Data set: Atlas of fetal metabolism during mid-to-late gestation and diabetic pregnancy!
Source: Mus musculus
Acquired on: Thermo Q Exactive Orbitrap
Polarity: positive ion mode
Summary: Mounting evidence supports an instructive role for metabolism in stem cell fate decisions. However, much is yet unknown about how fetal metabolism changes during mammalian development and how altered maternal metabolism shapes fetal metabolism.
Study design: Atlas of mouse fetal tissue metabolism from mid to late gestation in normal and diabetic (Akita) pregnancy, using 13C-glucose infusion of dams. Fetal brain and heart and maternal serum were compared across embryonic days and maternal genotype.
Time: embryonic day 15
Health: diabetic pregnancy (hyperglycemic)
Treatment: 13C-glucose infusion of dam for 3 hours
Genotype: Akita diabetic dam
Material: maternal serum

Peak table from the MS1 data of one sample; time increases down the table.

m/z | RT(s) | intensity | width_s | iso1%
212.120 | 827 | 6.8e3 | 28 | -
251.069 | 827 | 5.6e3 | 56 | -
337.918 | 827 | 5.5e3 | 14 | -
354.283 | 827 | 4.9e3 | 39 | -
257.932 | 830 | 3.8e5 | 21 | -
262.887 | 830 | 1.3e5 | 21 | -
274.958 | 830 | 1.2e5 | 21 | -
279.914 | 830 | 7.6e4 | 21 | -
284.869 | 830 | 6.9e4 | 21 | -
434.890 | 830 | 5.6e4 | 21 | -
212.084 | 830 | 3.3e4 | 265 | -
210.060 | 830 | 2.8e4 | 158 | -
417.864 | 830 | 2.6e4 | 18 | -
162.076 | 830 | 2.2e4 | 384 | -
439.846 | 830 | 2.1e4 | 18 | -
325.895 | 830 | 1.8e4 | 21 | -
306.851 | 830 | 1.7e4 | 21 | -
300.843 | 830 | 1.5e4 | 21 | -
136.042 | 830 | 1.4e4 | 150 | -
278.861 | 830 | 1.3e4 | 21 | -
469.019 | 830 | 1.0e4 | 14 | -
444.801 | 830 | 8.0e3 | 14 | -
473.974 | 830 | 7.9e3 | 14 | -
495.847 | 830 | 7.5e3 | 14 | -
490.891 | 830 | 7.5e3 | 14 | -
296.257 | 830 | 5.3e3 | 67 | -
242.157 | 830 | 4.9e3 | 39 | -
198.123 | 830 | 4.4e3 | 39 | -
342.201 | 834 | 9.6e3 | 123 | -
150.076 | 834 | 6.2e3 | 176 | -
117.139 | 834 | 6.1e3 | 98 | -
236.112 | 834 | 5.0e3 | 88 | -
104.071 | 837 | 4.2e5 | 255 | -
76.040 | 837 | 5.4e4 | 178 | -
230.989 | 837 | 1.4e4 | 88 | -
294.100 | 837 | 8.0e3 | 42 | -
191.110 | 837 | 7.6e3 | 209 | -
201.123 | 837 | 6.3e3 | 179 | -
286.200 | 837 | 5.4e3 | 88 | -
129.066 | 837 | 5.1e3 | 56 | -
314.170 | 837 | 5.0e3 | 25 | -
95.061 | 837 | 4.8e3 | 141 | -
337.898 | 841 | 2.6e5 | 21 | -
315.079 | 841 | 2.0e5 | 77 | 10
354.924 | 841 | 1.8e5 | 21 | -
342.853 | 841 | 7.8e4 | 21 | -
359.879 | 841 | 7.7e4 | 21 | -
364.835 | 841 | 6.5e4 | 21 | -
386.817 | 841 | 2.0e4 | 18 | -
164.091 | 841 | 1.7e4 | 249 | -
212.108 | 841 | 1.1e4 | 213 | -
212.116 | 841 | 9.8e3 | 63 | -
380.809 | 841 | 9.0e3 | 14 | -
212.127 | 844 | 3.7e4 | 49 | -
212.074 | 844 | 1.0e4 | 109 | -
289.047 | 844 | 7.3e3 | 14 | -
193.988 | 844 | 6.4e3 | 105 | -
118.100 | 844 | 5.8e3 | 70 | -
104.082 | 844 | 5.8e3 | 70 | -
315.157 | 848 | 2.5e4 | 167 | -
212.052 | 848 | 1.0e4 | 144 | -
117.102 | 848 | 6.4e3 | 189 | -
279.092 | 855 | 5.0e3 | 35 | -
344.891 | 855 | 4.5e3 | 21 | -
120.102 | 859 | 5.8e3 | 77 | -
89.071 | 859 | 5.5e3 | 176 | -
84.045 | 859 | 5.1e3 | 46 | -
191.127 | 859 | 4.8e3 | 25 | -
141.065 | 859 | 4.1e3 | 28 | -
186.106 | 862 | 6.0e3 | 164 | -
118.120 | 862 | 5.6e3 | 70 | -
300.200 | 862 | 5.2e3 | 60 | -
212.175 | 866 | 3.8e4 | 45 | -
162.112 | 866 | 6.4e3 | 209 | -
240.924 | 866 | 6.2e3 | 45 | -
104.099 | 866 | 6.0e3 | 63 | -
104.059 | 866 | 5.6e3 | 45 | -
212.015 | 869 | 2.9e4 | 32 | -
377.923 | 869 | 7.0e3 | 137 | -
190.143 | 869 | 6.4e3 | 168 | -
151.086 | 869 | 5.3e3 | 74 | -
174.148 | 869 | 5.1e3 | 176 | -
331.001 | 869 | 4.9e3 | 67 | -
376.891 | 869 | 4.3e3 | 28 | -
194.117 | 873 | 6.0e4 | 391 | -
262.143 | 873 | 6.4e3 | 182 | -
157.085 | 873 | 6.3e3 | 189 | -
401.886 | 873 | 5.2e3 | 39 | -
126.055 | 873 | 4.8e3 | 32 | -
136.021 | 876 | 4.6e4 | 31 | -
171.088 | 876 | 6.1e3 | 74 | -
220.177 | 876 | 5.3e3 | 60 | -
134.081 | 876 | 5.2e3 | 127 | -
246.133 | 880 | 1.0e4 | 209 | -
277.094 | 880 | 9.3e3 | 158 | -
177.148 | 880 | 5.3e3 | 84 | -
197.153 | 880 | 4.7e3 | 56 | -
188.091 | 880 | 4.6e3 | 38 | -
200.164 | 883 | 4.8e3 | 60 | -
206.102 | 883 | 4.1e3 | 21 | -
212.086 | 887 | 3.0e4 | 203 | -
117.070 | 887 | 9.1e3 | 216 | -
450.009 | 887 | 7.0e3 | 105 | -
142.938 | 887 | 7.0e3 | 175 | -
278.902 | 887 | 6.3e3 | 137 | -
212.078 | 887 | 6.3e3 | 137 | -
335.944 | 887 | 5.4e3 | 53 | -
271.226 | 887 | 5.0e3 | 46 | -
193.143 | 887 | 4.3e3 | 21 | -
220.925 | 890 | 3.2e4 | 196 | -
432.886 | 890 | 1.5e4 | 116 | -
262.123 | 890 | 5.9e3 | 81 | -
367.910 | 890 | 5.9e3 | 77 | -
275.942 | 890 | 5.8e3 | 116 | -
281.266 | 890 | 4.6e3 | 56 | -
256.983 | 893 | 1.4e4 | 134 | -
427.930 | 897 | 7.8e3 | 130 | -
123.117 | 897 | 6.0e3 | 186 | -
394.966 | 897 | 5.3e3 | 53 | -
264.158 | 897 | 4.8e3 | 28 | -
261.120 | 904 | 4.1e4 | 186 | -
331.943 | 904 | 1.1e4 | 130 | -
218.936 | 904 | 9.1e3 | 182 | -
284.294 | 904 | 5.6e3 | 123 | -
161.092 | 904 | 5.4e3 | 28 | -
199.989 | 904 | 5.1e3 | 42 | -
412.887 | 904 | 4.6e3 | 63 | -
274.993 | 908 | 3.8e4 | 151 | -
212.014 | 908 | 3.0e4 | 25 | -
452.879 | 908 | 2.3e4 | 119 | -
280.983 | 908 | 1.1e4 | 116 | -
284.196 | 908 | 8.5e3 | 158 | -
309.164 | 908 | 8.2e3 | 161 | -
223.979 | 908 | 7.0e3 | 123 | -
155.990 | 908 | 6.8e3 | 116 | -
274.175 | 908 | 6.6e3 | 74 | -
235.977 | 908 | 6.5e3 | 88 | -
541.041 | 908 | 5.9e3 | 66 | -
552.832 | 908 | 5.8e3 | 42 | -
278.210 | 908 | 5.3e3 | 56 | -
236.112 | 908 | 5.0e3 | 56 | -
193.094 | 911 | 8.8e4 | 119 | 9
122.081 | 911 | 4.8e4 | 226 | -
375.936 | 911 | 4.0e4 | 123 | 18
378.899 | 911 | 3.1e4 | 116 | 18
251.977 | 911 | 3.0e4 | 127 | -
235.080 | 911 | 2.8e4 | 232 | -
370.981 | 911 | 2.5e4 | 126 | -
373.944 | 911 | 2.2e4 | 99 | -
311.944 | 911 | 1.5e4 | 99 | -
216.047 | 911 | 1.2e4 | 151 | -
294.024 | 911 | 1.1e4 | 116 | -
545.997 | 911 | 1.1e4 | 98 | -
275.977 | 911 | 1.1e4 | 113 | -
352.970 | 911 | 9.3e3 | 112 | -
220.181 | 911 | 8.2e3 | 199 | -
334.960 | 911 | 7.1e3 | 95 | -
173.128 | 911 | 7.1e3 | 196 | -
355.943 | 911 | 7.0e3 | 123 | -
235.117 | 911 | 7.0e3 | 193 | -
313.933 | 911 | 6.9e3 | 95 | -
169.085 | 911 | 6.5e3 | 186 | -
171.172 | 911 | 5.8e3 | 53 | -
166.097 | 911 | 5.3e3 | 109 | -
187.096 | 911 | 5.2e3 | 91 | -
150.026 | 911 | 5.0e3 | 88 | -
207.124 | 911 | 4.5e3 | 49 | -
353.924 | 911 | 4.4e3 | 25 | -
346.981 | 915 | 4.7e4 | 105 | 16
209.068 | 915 | 4.4e4 | 112 | -
250.993 | 915 | 4.1e4 | 127 | -
233.967 | 915 | 2.1e4 | 127 | -
269.004 | 915 | 1.8e4 | 120 | -
454.867 | 915 | 1.6e4 | 109 | -
240.047 | 915 | 1.1e4 | 165 | -
313.954 | 915 | 1.0e4 | 102 | -
352.919 | 915 | 7.6e3 | 98 | -
347.965 | 915 | 6.3e3 | 77 | -
126.055 | 915 | 5.7e3 | 77 | -
275.956 | 915 | 5.2e3 | 60 | -
300.200 | 915 | 4.7e3 | 31 | -
240.170 | 915 | 4.3e3 | 31 | -
212.063 | 918 | 2.7e4 | 56 | -
212.130 | 918 | 2.3e4 | 32 | -
257.966 | 918 | 1.0e4 | 126 | -
434.865 | 918 | 7.6e3 | 88 | -
436.857 | 918 | 5.7e3 | 77 | -
113.071 | 918 | 5.2e3 | 105 | -
251.992 | 918 | 5.0e3 | 24 | -
351.936 | 922 | 5.7e4 | 116 | 15
212.060 | 922 | 3.6e4 | 119 | -
277.956 | 922 | 1.7e4 | 130 | -
221.016 | 922 | 1.3e4 | 162 | -
354.034 | 922 | 9.6e3 | 189 | -
199.979 | 922 | 8.9e3 | 148 | -
390.876 | 922 | 7.8e3 | 105 | -
308.998 | 922 | 7.6e3 | 99 | -
414.875 | 922 | 7.5e3 | 95 | -
102.013 | 922 | 6.7e3 | 140 | -
496.868 | 922 | 6.1e3 | 63 | -
253.966 | 922 | 5.8e3 | 99 | -
118.072 | 922 | 5.6e3 | 175 | -
112.076 | 922 | 5.3e3 | 56 | -
274.273 | 922 | 4.3e3 | 17 | -
197.016 | 925 | 8.2e4 | 158 | -
273.959 | 925 | 7.0e4 | 126 | -
198.000 | 925 | 4.0e4 | 165 | -
274.943 | 925 | 2.3e4 | 116 | -
174.000 | 925 | 2.2e4 | 137 | -
173.116 | 925 | 8.6e3 | 209 | -
195.977 | 925 | 7.0e3 | 162 | -
376.889 | 925 | 6.5e3 | 67 | -
81.017 | 925 | 6.1e3 | 203 | -
289.933 | 925 | 5.6e3 | 77 | -
453.878 | 925 | 5.4e3 | 32 | -
180.002 | 925 | 5.4e3 | 74 | -
348.977 | 925 | 4.5e3 | 42 | -
279.092 | 925 | 4.5e3 | 56 | -
162.070 | 928 | 1.3e4 | 165 | -
156.002 | 928 | 6.7e3 | 77 | -
204.159 | 928 | 4.8e3 | 17 | -
191.127 | 928 | 3.9e3 | 21 | -
335.156 | 932 | 5.6e3 | 102 | -
129.066 | 932 | 4.7e3 | 59 | -
234.076 | 936 | 3.8e5 | 251 | -
143.039 | 936 | 1.4e5 | 172 | -
250.050 | 936 | 7.6e4 | 137 | -
297.959 | 936 | 4.8e4 | 140 | -
374.902 | 936 | 4.6e4 | 116 | -
418.891 | 936 | 4.2e4 | 116 | 17
203.052 | 936 | 2.3e4 | 133 | -
212.058 | 936 | 1.7e4 | 46 | -
257.151 | 936 | 1.6e4 | 129 | -
536.861 | 936 | 1.1e4 | 105 | -
538.837 | 936 | 8.5e3 | 95 | -
262.906 | 936 | 5.3e3 | 63 | -
356.888 | 936 | 5.1e3 | 60 | -
117.139 | 936 | 4.8e3 | 39 | -
135.080 | 936 | 4.8e3 | 28 | -
202.068 | 939 | 4.0e4 | 126 | 15
212.127 | 939 | 3.4e4 | 28 | -
126.052 | 939 | 2.1e4 | 67 | -
173.016 | 939 | 1.9e4 | 130 | -
300.921 | 939 | 1.5e4 | 105 | -
218.042 | 939 | 6.8e3 | 67 | -
195.065 | 939 | 6.2e3 | 189 | -
462.881 | 939 | 6.0e3 | 63 | -
242.906 | 943 | 1.3e4 | 130 | -
476.850 | 943 | 1.1e4 | 98 | -
208.088 | 943 | 6.0e3 | 49 | -
142.948 | 946 | 1.0e5 | 209 | -
212.015 | 946 | 2.3e4 | 42 | -
222.945 | 946 | 1.0e4 | 77 | -
158.165 | 946 | 8.4e3 | 53 | -
240.917 | 946 | 7.6e3 | 98 | -
196.966 | 950 | 1.2e4 | 123 | -
140.959 | 950 | 9.1e3 | 172 | -
215.076 | 953 | 9.8e3 | 144 | -
118.100 | 953 | 5.6e3 | 77 | -
149.059 | 953 | 5.0e3 | 123 | -
119.039 | 957 | 8.0e4 | 151 | -
219.982 | 957 | 4.4e4 | 119 | -
195.982 | 957 | 3.7e4 | 112 | -
340.914 | 957 | 3.5e4 | 70 | -
422.863 | 957 | 2.3e4 | 59 | -
438.839 | 957 | 1.6e4 | 88 | -
528.827 | 957 | 1.5e4 | 42 | -
180.903 | 957 | 1.4e4 | 169 | -
462.856 | 957 | 1.3e4 | 42 | -
257.152 | 957 | 1.3e4 | 24 | -
266.914 | 957 | 1.2e4 | 49 | -
384.904 | 957 | 1.2e4 | 74 | -
440.874 | 957 | 1.0e4 | 77 | -
544.802 | 957 | 9.8e3 | 39 | -
160.901 | 957 | 9.5e3 | 81 | -
258.979 | 957 | 9.3e3 | 130 | -
522.821 | 957 | 8.4e3 | 56 | -
375.902 | 957 | 7.6e3 | 105 | -
316.990 | 957 | 7.1e3 | 105 | -
144.043 | 957 | 6.6e3 | 154 | -
251.053 | 957 | 6.4e3 | 77 | -
226.097 | 957 | 6.2e3 | 28 | -
165.113 | 957 | 6.0e3 | 43 | -
252.024 | 957 | 5.9e3 | 25 | -
272.032 | 957 | 5.8e3 | 63 | -
442.862 | 957 | 5.0e3 | 24 | -
288.195 | 957 | 4.6e3 | 21 | -
178.956 | 957 | 4.4e3 | 21 | -
187.132 | 957 | 4.4e3 | 17 | -
143.070 | 957 | 4.4e3 | 32 | -
296.925 | 961 | 4.8e4 | 67 | -
378.873 | 961 | 1.9e4 | 46 | -
159.995 | 961 | 1.5e4 | 56 | -
398.873 | 961 | 5.3e3 | 24 | -
220.896 | 961 | 5.2e3 | 24 | -
200.950 | 961 | 4.5e3 | 28 | -
168.945 | 964 | 4.3e5 | 25 | -
144.927 | 964 | 1.6e5 | 46 | -
164.930 | 964 | 9.2e4 | 60 | -
362.896 | 964 | 2.9e4 | 39 | -
204.922 | 964 | 1.6e4 | 39 | -
163.029 | 964 | 1.1e4 | 94 | -
458.884 | 964 | 1.1e4 | 49 | -
178.968 | 964 | 1.1e4 | 70 | -
142.026 | 964 | 9.8e3 | 56 | -
384.878 | 964 | 8.5e3 | 24 | -
225.966 | 964 | 8.5e3 | 35 | -
188.027 | 964 | 7.8e3 | 42 | -
248.911 | 964 | 7.6e3 | 31 | -
278.927 | 964 | 7.1e3 | 42 | -
400.855 | 964 | 6.5e3 | 21 | -
300.909 | 964 | 6.2e3 | 21 | -
156.945 | 964 | 5.2e3 | 21 | -
255.068 | 964 | 4.8e3 | 28 | -
200.164 | 964 | 4.6e3 | 42 | -
184.919 | 967 | 6.8e4 | 39 | -
218.948 | 967 | 3.9e4 | 46 | -
406.886 | 967 | 2.4e4 | 35 | -
524.855 | 967 | 1.5e4 | 39 | -
340.040 | 967 | 1.5e4 | 49 | -
262.937 | 967 | 1.3e4 | 39 | -
120.023 | 967 | 1.3e4 | 143 | -
306.927 | 967 | 1.2e4 | 42 | -
146.925 | 967 | 1.1e4 | 46 | -
196.080 | 967 | 9.1e3 | 203 | -
490.868 | 967 | 8.2e3 | 28 | -
608.838 | 967 | 7.8e3 | 31 | -
212.115 | 967 | 6.8e3 | 17 | -
228.909 | 967 | 5.9e3 | 21 | -
252.048 | 967 | 5.9e3 | 119 | -
186.911 | 971 | 4.1e4 | 35 | -
250.891 | 971 | 3.5e4 | 31 | -
226.904 | 971 | 3.2e4 | 28 | -
362.022 | 971 | 1.7e4 | 35 | -
328.909 | 971 | 1.4e4 | 28 | -
284.919 | 971 | 1.4e4 | 28 | -
402.014 | 971 | 1.2e4 | 24 | -
310.911 | 971 | 1.1e4 | 35 | -
396.873 | 971 | 1.1e4 | 21 | -
270.893 | 971 | 9.8e3 | 28 | -
692.819 | 971 | 6.1e3 | 14 | -
202.933 | 971 | 6.0e3 | 31 | -
280.961 | 971 | 5.5e3 | 21 | -
356.896 | 974 | 2.4e4 | 14 | -
266.896 | 974 | 2.1e4 | 20 | -
290.883 | 974 | 1.6e4 | 24 | -
145.018 | 974 | 1.2e4 | 101 | -
306.901 | 974 | 1.2e4 | 14 | -
542.855 | 974 | 1.2e4 | 14 | -
331.930 | 974 | 8.1e3 | 17 | -
612.811 | 974 | 6.4e3 | 28 | -
418.854 | 974 | 6.1e3 | 14 | -
506.848 | 978 | 1.1e4 | 20 | -
121.019 | 978 | 9.8e3 | 101 | -
484.840 | 978 | 9.4e3 | 17 | -
146.165 | 978 | 6.9e3 | 136 | -
142.005 | 981 | 3.1e4 | 65 | -
216.066 | 981 | 1.2e4 | 161 | -
405.198 | 984 | 9.6e3 | 144 | -
129.956 | 991 | 4.4e5 | 10 | -
140.971 | 991 | 7.4e4 | 74 | -
180.963 | 991 | 5.1e4 | 32 | -
228.950 | 991 | 3.2e4 | 60 | -
128.916 | 994 | 2.8e5 | 13 | -
169.005 | 994 | 1.9e5 | 23 | -
484.893 | 994 | 8.5e4 | 26 | -
235.014 | 994 | 7.3e4 | 19 | -
212.032 | 994 | 5.4e4 | 26 | -
128.961 | 998 | 2.2e5 | 22 | -
168.889 | 998 | 1.3e5 | 25 | -
234.904 | 998 | 1.3e5 | 25 | -
168.966 | 998 | 1.1e5 | 19 | -
592.800 | 998 | 9.0e4 | 19 | -
633.346 | 998 | 8.8e4 | 19 | -
234.907 | 998 | 8.4e4 | 22 | -
706.337 | 998 | 7.8e4 | 16 | -
495.881 | 998 | 7.3e4 | 13 | -
591.355 | 998 | 7.2e4 | 16 | -
256.058 | 998 | 6.0e4 | 36 | -
749.800 | 998 | 5.8e4 | 16 | -
917.762 | 998 | 5.2e4 | 13 | -
145.980 | 998 | 5.0e4 | 22 | -
213.016 | 998 | 4.2e4 | 13 | -
124.097 | 998 | 4.2e4 | 681 | -
614.808 | 1001 | 4.5e5 | 19 | -
579.863 | 1001 | 4.2e5 | 19 | -
698.790 | 1001 | 4.0e5 | 19 | -
601.845 | 1001 | 3.8e5 | 19 | -
643.836 | 1001 | 3.8e5 | 16 | -
685.827 | 1001 | 3.7e5 | 16 | -
636.790 | 1001 | 3.7e5 | 13 | -
946.791 | 1001 | 3.6e5 | 19 | 17
906.773 | 1001 | 3.4e5 | 19 | 25
842.800 | 1001 | 3.4e5 | 16 | -
105.042 | 1001 | 3.3e5 | 22 | -
747.827 | 1001 | 3.3e5 | 16 | 14
727.818 | 1001 | 3.2e5 | 16 | -
147.998 | 1001 | 3.0e5 | 25 | -
559.854 | 1001 | 2.8e5 | 19 | -
211.951 | 1001 | 2.8e5 | 19 | -
